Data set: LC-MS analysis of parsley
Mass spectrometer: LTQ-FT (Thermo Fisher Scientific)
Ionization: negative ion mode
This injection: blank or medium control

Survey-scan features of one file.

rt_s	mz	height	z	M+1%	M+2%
6020	635.357	1.6e3	-	-	-
6020	415.198	1.5e3	-	-	-
6020	687.434	1.3e3	-	-	-
6020	415.234	1.2e3	-	-	-
6022	497.345	2.9e3	-	-	-
6022	551.432	2.4e3	-	-	-
6022	669.459	2.3e3	-	-	-
6022	521.260	2.3e3	-	-	-
6022	480.174	2.1e3	-	-	-
6022	613.696	2.1e3	-	-	-
6022	976.947	2.1e3	-	-	-
6022	482.859	2.1e3	-	-	-
6022	521.334	1.8e3	-	-	-
6022	298.660	1.7e3	-	-	-
6022	567.303	1.7e3	-	-	-
6022	190.525	1.6e3	-	-	-
6022	259.119	1.5e3	-	-	-
6025	705.451	3.3e3	-	-	-
6025	785.506	2.8e3	-	-	-
6025	441.281	2.0e3	-	-	-
6025	521.095	2.0e3	-	-	-
6025	505.266	1.9e3	-	-	-
6025	281.071	1.9e3	-	-	-
6025	625.432	1.8e3	-	-	-
6025	895.946	1.8e3	-	-	-
6025	1033.842	1.7e3	-	-	-
6025	794.518	1.5e3	-	-	-
6027	315.722	4.0e3	-	-	-
6027	460.423	4.0e3	-	-	-
6027	539.396	3.9e3	-	-	-
6027	425.009	3.8e3	-	-	-
6027	585.438	3.8e3	-	-	-
6027	796.474	3.7e3	-	-	-
6027	251.143	2.0e3	-	-	-
6027	443.229	1.9e3	-	-	-
6027	327.254	1.9e3	-	-	-
6030	521.221	3.6e3	-	-	-
6030	785.452	2.8e3	-	-	-
6030	441.997	2.8e3	-	-	-
6030	519.966	2.8e3	-	-	-
6030	690.607	2.6e3	-	-	-
6030	957.136	2.5e3	-	-	-
6030	387.203	2.4e3	-	-	-
6032	613.878	3.9e3	-	-	-
6032	786.445	3.8e3	-	-	-
6032	539.271	3.2e3	-	-	-
6032	352.286	3.0e3	-	-	-
6032	579.303	2.4e3	-	-	-
6032	679.625	2.3e3	-	-	-
6032	220.785	2.2e3	-	-	-
6032	755.567	2.2e3	-	-	-
6032	709.539	2.0e3	-	-	-
6032	727.464	2.0e3	-	-	-
6035	470.217	2.9e3	-	-	-
6035	574.325	2.7e3	-	-	-
6035	439.344	2.6e3	-	-	-
6035	563.308	2.3e3	-	-	-
6035	551.309	2.3e3	-	-	-
6035	389.182	2.3e3	-	-	-
6035	599.417	2.3e3	-	-	-
6035	333.156	2.0e3	-	-	-
6035	725.486	2.0e3	-	-	-
6035	273.098	1.9e3	-	-	-
6035	489.271	1.7e3	-	-	-
6035	479.215	1.7e3	-	-	-
6037	389.255	3.0e3	-	-	-
6037	627.449	2.5e3	-	-	-
6037	285.029	2.5e3	-	-	-
6037	623.453	2.4e3	-	-	-
6037	721.636	2.2e3	-	-	-
6037	541.375	2.2e3	-	-	-
6037	593.552	2.1e3	-	-	-
6037	451.292	1.8e3	-	-	-
6037	706.453	1.8e3	-	-	-
6040	539.433	3.6e3	-	-	-
6040	819.520	3.1e3	-	-	-
6040	481.390	2.7e3	-	-	-
6040	693.604	2.4e3	-	-	-
6040	511.365	2.1e3	-	-	-
6042	444.245	3.8e3	-	-	-
6042	334.870	3.5e3	-	-	-
6042	356.475	2.9e3	-	-	-
6042	763.603	2.6e3	-	-	-
6042	430.217	2.3e3	-	-	-
6042	778.586	2.1e3	-	-	-
6042	537.453	2.1e3	-	-	-
6042	727.500	2.1e3	-	-	-
6042	387.166	2.0e3	-	-	-
6042	469.230	1.8e3	-	-	-
6042	511.276	1.7e3	-	-	-
6042	621.547	1.7e3	-	-	-
6045	356.453	4.1e3	-	-	-
6045	369.301	3.1e3	-	-	-
6045	555.426	3.0e3	-	-	-
6045	485.283	2.7e3	-	-	-
6045	705.571	2.5e3	-	-	-
6045	537.490	2.4e3	-	-	-
6045	380.977	2.4e3	-	-	-
6045	677.533	2.3e3	-	-	-
6045	446.243	2.2e3	-	-	-
